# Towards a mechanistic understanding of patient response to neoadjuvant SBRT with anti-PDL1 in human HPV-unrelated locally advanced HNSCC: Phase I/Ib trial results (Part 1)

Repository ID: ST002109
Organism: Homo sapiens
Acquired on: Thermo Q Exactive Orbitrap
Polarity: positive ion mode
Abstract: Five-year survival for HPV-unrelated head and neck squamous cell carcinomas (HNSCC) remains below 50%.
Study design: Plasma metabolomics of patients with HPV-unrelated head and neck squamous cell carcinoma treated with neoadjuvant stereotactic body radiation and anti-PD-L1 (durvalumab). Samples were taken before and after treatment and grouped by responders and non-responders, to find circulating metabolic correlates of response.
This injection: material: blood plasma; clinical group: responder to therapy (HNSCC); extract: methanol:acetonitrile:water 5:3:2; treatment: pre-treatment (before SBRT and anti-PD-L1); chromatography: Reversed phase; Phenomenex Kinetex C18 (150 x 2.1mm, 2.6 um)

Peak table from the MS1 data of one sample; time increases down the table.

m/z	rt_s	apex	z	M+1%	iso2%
544.337	186	2.0e4	-	-	-
701.557	186	1.7e4	-	-	-
268.263	186	1.6e4	-	-	-
181.145	186	1.6e4	-	-	-
172.956	186	1.3e4	-	-	-
142.110	186	1.3e4	-	-	-
115.076	186	1.3e4	-	-	-
796.581	187	3.2e4	-	-	-
87.045	187	1.9e4	-	-	-
117.022	187	1.8e4	-	-	-
70.030	187	1.6e4	-	-	-
102.068	187	1.4e4	-	-	-
107.048	187	1.0e4	-	-	-
113.060	187	5.4e4	-	-	-
72.058	187	1.4e4	-	-	-
186.131	187	1.1e4	-	-	-
269.211	187	1.5e4	-	-	-
362.305	188	1.8e4	-	-	-
628.194	188	5.7e4	-	-	-
113.060	188	4.5e4	-	-	-
630.192	188	2.0e4	-	-	-
227.154	188	1.6e4	-	-	-
152.071	189	1.8e4	-	-	-
248.059	189	1.5e4	-	-	-
135.003	189	1.0e4	-	-	-
366.373	189	2.6e4	-	-	-
83.486	189	2.7e4	-	-	-
179.056	190	2.3e4	-	-	-
164.106	190	2.0e4	-	-	-
150.085	190	1.9e4	-	-	-
239.133	190	1.9e4	-	-	-
391.283	190	1.6e4	-	-	-
206.140	190	1.6e4	-	-	-
281.051	190	1.6e4	-	-	-
115.076	190	1.4e4	-	-	-
155.056	190	1.3e4	-	-	-
236.114	190	1.2e4	-	-	-
108.045	190	2.2e4	-	-	-
611.167	190	2.1e4	-	-	-
178.072	190	1.9e4	-	-	-
